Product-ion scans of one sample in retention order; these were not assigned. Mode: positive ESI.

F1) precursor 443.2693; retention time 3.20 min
309.2095|421
323.2263|1000
324.2286|24
327.2246|28
341.2368|39
383.2494|305
383.2863|34
443.2641|623

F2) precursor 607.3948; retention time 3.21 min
229.1534|29
301.1411|847
323.2244|843
329.2412|558
341.2336|21
534.2992|27
547.2516|72
607.3903|1000

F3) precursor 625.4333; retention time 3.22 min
166.1022|8
222.8897|13
318.1141|12
432.3899|17
432.4070|20
565.2368|26
565.2704|21
625.4309|1000

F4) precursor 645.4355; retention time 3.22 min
301.0750|56
301.1394|1000
367.2846|104
460.2803|37
585.4106|30

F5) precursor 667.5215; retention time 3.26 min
309.2080|154
323.2229|131
327.2219|9
341.2372|11
383.2478|43
607.3738|7
607.4944|137
625.5206|8
667.5180|1000

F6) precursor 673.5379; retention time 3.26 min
329.2416|1000
367.2825|179
389.2611|56
613.4964|40
673.5340|768

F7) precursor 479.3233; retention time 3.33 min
59.0624|210
88.0769|6
88.1126|247
89.0763|5
89.1156|61
309.2201|9
323.2199|6
391.2768|12
413.2669|15
419.1859|5
419.2226|13
420.2049|6
420.3156|6
421.2923|6
441.2055|6
447.3365|8
479.3255|1000

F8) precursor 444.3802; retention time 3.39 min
59.0628|186
88.1126|19
109.1037|11
121.0986|14
185.1167|67
267.2772|16
297.2397|17
302.1429|12
310.2129|38
311.2959|15
315.2599|16
323.2314|67
324.2295|212
335.2928|14
363.3147|26
367.3155|20
377.3412|24
383.2490|24
384.2473|49
384.2809|13
386.2641|12
399.2538|31
399.3260|21
409.3747|40
427.2940|14
427.3405|25
427.3748|96
444.3781|1000

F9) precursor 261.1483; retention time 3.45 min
98.9748|1000
99.9778|170
140.0007|524
141.0056|485
141.0384|121
142.0349|81
159.0010|150
159.0322|172
159.9977|249
160.0028|209
160.0330|172
201.0246|338
201.0579|580
219.0454|50
219.0862|101

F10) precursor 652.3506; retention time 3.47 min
88.1132|134
261.1172|50
262.1149|17
262.1225|25
433.1573|7
592.3789|25
596.2860|34
635.3463|9
652.3511|1000

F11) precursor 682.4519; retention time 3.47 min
59.0620|82
59.0704|49
119.0862|189
133.0636|119
133.0838|78
221.1435|38
307.1026|44
353.1983|127
411.1716|51
411.1873|86
413.2649|34
429.1775|52
531.2631|335
531.2921|29
581.2595|61
581.2782|61
581.3019|81
608.2567|83
637.3339|1000
665.3427|698
665.3730|33
665.4760|65
673.9733|66
673.9890|160
680.3533|88
682.4482|44

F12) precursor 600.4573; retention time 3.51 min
104.1048|60
119.0881|15
133.0650|24
133.0773|24
133.0894|30
177.0898|182
177.1190|28
395.3757|46
414.2809|43
415.2510|221
499.3135|42
541.3274|298
565.4377|17
583.3824|51
583.4512|34
600.4617|1000

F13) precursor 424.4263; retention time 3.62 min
70.0679|81
85.0294|9
133.0833|9
146.1595|10
237.1622|8
239.1463|91
323.2248|123
336.3290|56
338.3409|79
367.3637|54
381.3830|227
383.2707|8
389.2086|8
407.2433|17
407.3138|18
407.3383|46
407.3591|11
424.4263|1000

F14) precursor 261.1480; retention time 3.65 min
98.9753|1000
99.9806|336
131.0780|118
141.0074|367
141.0399|41
142.0298|164
142.0609|41
158.9921|461
159.0007|87
159.0322|455
160.0032|261
160.0235|43
160.0395|130
200.9756|97
201.0692|341

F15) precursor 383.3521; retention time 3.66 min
67.0572|66
81.0717|45
93.0663|21
95.0850|44
109.1008|665
127.1094|123
157.0982|31
239.2361|44
257.0122|20
257.2340|20
301.1413|1000
323.2177|58
365.3386|149
365.3614|36
366.3593|24

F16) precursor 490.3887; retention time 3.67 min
83.0927|33
100.1118|1000
205.9826|70
317.1149|86
318.1153|87
391.2777|384
455.3414|207
455.3663|26
473.2722|119
488.8511|107

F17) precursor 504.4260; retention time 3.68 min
59.0672|38
88.1141|37
133.0650|20
145.0949|21
149.0181|21
149.0256|97
187.1515|32
261.9709|38
313.2723|31
337.2193|107
391.2787|45
391.2884|109
428.3653|878
446.3767|728
469.3464|187
487.3575|96
504.4289|1000

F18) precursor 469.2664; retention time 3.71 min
59.0623|12
88.1111|12
283.1848|13
284.1760|13
301.1313|14
398.3315|16
409.2548|11
452.3847|11
452.4409|23
469.2701|1000

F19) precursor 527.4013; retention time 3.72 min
59.0602|8
89.0616|47
131.0682|7
133.0874|64
177.1131|51
199.1221|14
221.1382|30
256.2692|8
341.3343|12
341.3488|11
377.7960|8
384.2362|71
384.7381|8
385.3686|10
392.7454|13
459.2869|10
466.9517|8
469.2754|8
503.2971|11
510.2504|9
510.3632|26
510.4019|7
518.8907|359
519.3979|28
527.4036|1000

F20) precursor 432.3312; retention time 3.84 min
89.0605|24
107.0857|22
119.0843|380
133.0836|31
135.0795|175
159.0637|131
281.1387|102
355.2839|302
397.2342|26
397.2967|36
397.3506|32
413.8975|34
415.2116|1000
415.3173|27
415.3423|31
415.3642|88
432.3296|392

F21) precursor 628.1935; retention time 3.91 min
207.0309|51
223.0630|227
241.0742|31
266.9983|161
281.0511|162
297.0815|72
341.0178|149
355.0689|857
371.1009|1000
389.1111|24
429.0888|146
445.1205|281
593.1589|84
611.1676|66
628.1945|876

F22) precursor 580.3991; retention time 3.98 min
119.0847|308
300.2014|22
301.1413|968
302.1450|1000
399.3156|22
425.2814|22
429.2988|93
443.2847|27
473.1760|24
563.3754|722
580.4004|829

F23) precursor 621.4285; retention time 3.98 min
59.0632|313
89.0577|35
184.0730|1000
230.1473|112
230.2437|130
279.1555|82
413.2744|420
491.3883|54
526.1915|141
526.2227|188
556.2542|241
556.2892|29
561.2870|87
561.3346|116

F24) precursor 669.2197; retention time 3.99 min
59.0625|177
219.1728|375
279.0943|148
413.2635|102
540.3135|30
546.8472|40
562.9451|20
596.3720|203
608.8314|106
609.3365|141
669.2233|1000

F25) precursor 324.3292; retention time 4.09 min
86.0978|16
149.0229|541
205.0848|220
279.0936|19
279.1595|456
324.3256|1000

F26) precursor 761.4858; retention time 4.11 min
179.1048|33
184.0716|16
219.1738|683
632.3368|15
688.3952|31
744.4594|101
761.4864|1000

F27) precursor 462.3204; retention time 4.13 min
59.0624|358
71.0613|41
147.0605|89
341.0114|272
401.9648|33
429.0775|272
445.1160|69
445.1346|173
445.3632|138
462.3204|1000

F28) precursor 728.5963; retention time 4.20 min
89.0591|36
133.0828|106
149.0197|51
177.1124|163
219.1746|1000
265.2521|65
336.1337|33
337.2758|33
338.3420|119
339.2906|564
390.2801|276
391.2902|90
459.2935|68
462.2917|51
587.5366|259
613.5040|34
613.5375|65
613.5662|45
655.3066|47
669.4467|47
710.5439|157
710.5966|85
711.3488|121
711.4979|64
711.5425|333
711.5705|206
711.6016|61

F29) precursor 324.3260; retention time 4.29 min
86.0964|13
149.0231|456
205.0859|189
279.0954|17
279.1569|377
307.2108|15
324.3262|1000

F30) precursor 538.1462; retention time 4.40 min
190.9997|22
207.0325|396
216.0571|25
223.0639|921
225.0403|49
280.1514|25
281.0512|760
297.0813|125
299.0621|232
366.3714|80
397.3689|1000
415.0276|69
475.7962|24
477.3264|48
477.3503|33
478.2809|32
480.2568|21
503.1032|147
520.3680|249
520.3894|39
520.4022|36
521.1201|611
538.1511|667

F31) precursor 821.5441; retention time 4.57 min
219.1724|186
350.1727|450
384.1607|24
431.3834|26
512.2811|34
568.3329|359
568.3719|64
603.3448|45
702.4485|20
786.5084|1000
804.5242|181
804.5555|26
818.8727|26

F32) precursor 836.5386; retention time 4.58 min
337.2711|744
361.2704|43
385.2728|589
391.2775|21
647.5011|47
651.5336|37
783.4857|20
801.5084|87
819.5106|366
836.5338|1000

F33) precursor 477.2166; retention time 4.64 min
213.1646|39
215.1430|99
223.0506|137
243.1758|39
271.2047|171
279.1146|263
305.0332|148
335.1778|532
361.0966|371
417.1604|1000
477.2195|83

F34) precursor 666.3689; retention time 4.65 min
335.1751|22
433.1569|23
453.1231|25
509.1851|117
565.2455|97
621.3110|972
666.3688|1000

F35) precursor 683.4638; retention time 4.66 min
59.0622|28
454.1242|21
509.1810|21
510.1892|89
511.1893|119
566.2527|59
567.2564|122
621.3243|26
622.3127|219
623.3171|1000
683.4640|510

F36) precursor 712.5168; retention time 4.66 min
88.1126|135
89.1134|26
569.4525|32
597.4681|11
614.5623|22
621.3145|28
622.2929|45
644.2940|46
694.3527|33
694.3777|18
695.4465|18
695.5079|12
712.5161|1000

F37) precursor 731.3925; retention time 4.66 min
111.0916|512
184.0699|19
340.2910|13
643.2900|22
645.2975|12
731.3963|1000

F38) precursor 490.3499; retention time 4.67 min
100.1151|22
249.0655|26
305.1325|100
361.1932|387
417.2537|338
473.3172|1000
490.3435|128

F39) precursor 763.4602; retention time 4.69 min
142.1334|38
143.1178|210
143.1543|1000
184.0728|67
335.1735|30
620.5002|26
621.3120|91
643.2758|37
643.2943|148
703.2887|154
703.3126|282
763.4519|723

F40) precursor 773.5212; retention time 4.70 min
152.0707|29
153.1015|30
153.1393|114
184.0727|64
184.0820|22
191.1451|225
203.1403|24
219.1749|1000
307.2423|36
327.2770|21
335.2549|24
353.2432|41
371.2578|37
371.2755|52
643.2739|39
713.4497|21
755.5651|42
756.4803|111
756.5128|124
756.5539|21

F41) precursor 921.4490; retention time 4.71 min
301.1411|180
643.2925|1000
921.4431|752

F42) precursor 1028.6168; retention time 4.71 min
391.2840|26
509.1844|39
565.2457|75
621.3106|1000
638.3389|445
1028.6194|202

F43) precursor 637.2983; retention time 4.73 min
271.2025|57
279.1188|32
335.1762|89
453.1208|55
509.1853|331
525.1859|57
565.2510|353
581.2391|157
621.3107|1000
622.3208|77

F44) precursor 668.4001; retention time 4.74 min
510.1895|44
511.1932|75
566.2495|30
567.2548|58
622.3155|154
623.3170|1000
627.3185|273
645.3322|33

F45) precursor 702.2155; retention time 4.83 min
207.0319|16
223.0627|81
266.9995|54
281.0526|96
297.0823|60
315.0950|18
341.0192|149
355.0705|346
371.1019|387
429.0898|280
445.1201|289
643.2939|264
644.2961|639
651.1496|15
667.1782|99
685.2014|23
702.2170|1000

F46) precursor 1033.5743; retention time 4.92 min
413.2658|509
643.2899|463
1033.5698|1000

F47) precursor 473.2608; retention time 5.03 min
59.0637|94
88.1138|31
147.1199|24
165.0327|26
229.0010|30
301.1330|122
361.0900|38
413.2686|807
415.2585|27
417.1528|287
417.1751|41
455.3496|29
473.2639|1000

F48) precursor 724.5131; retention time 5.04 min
88.0740|12
88.1144|9
102.1271|23
103.1298|13
104.1093|13
133.1032|7
146.9787|15
306.2713|17
306.2930|11
339.2946|6
541.4804|29
626.5507|24
665.4302|65
683.2271|66
683.2554|32
707.4103|93
724.5069|1000

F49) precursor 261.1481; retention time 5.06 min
98.9763|1000
99.9822|221
123.0782|131
140.0007|204
140.9653|140
141.0031|210
158.9897|149
159.0011|37
159.0305|112
160.0035|355
160.0338|261
201.0615|84

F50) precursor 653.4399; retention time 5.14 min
119.0864|203
166.9506|23
279.1154|29
301.1405|39
302.1402|18
364.1840|22
385.2959|38
465.0418|41
481.0930|64
501.3710|20
519.3790|85
524.2065|34
580.2608|63
580.2828|37
582.1087|18
583.1071|842
636.3330|165
651.0932|41
653.4440|1000

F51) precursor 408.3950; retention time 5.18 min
57.0739|23
71.0864|34
113.1313|31
149.0228|1000
167.0328|131
261.1489|31
279.1581|99
391.2848|656
391.3659|62
408.3947|452

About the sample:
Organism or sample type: Mus musculus
Treatment: high-fat diet plus streptozotocin
Strain: C57BL/6
Time: 16 weeks of age
Material: sciatic nerve
Title: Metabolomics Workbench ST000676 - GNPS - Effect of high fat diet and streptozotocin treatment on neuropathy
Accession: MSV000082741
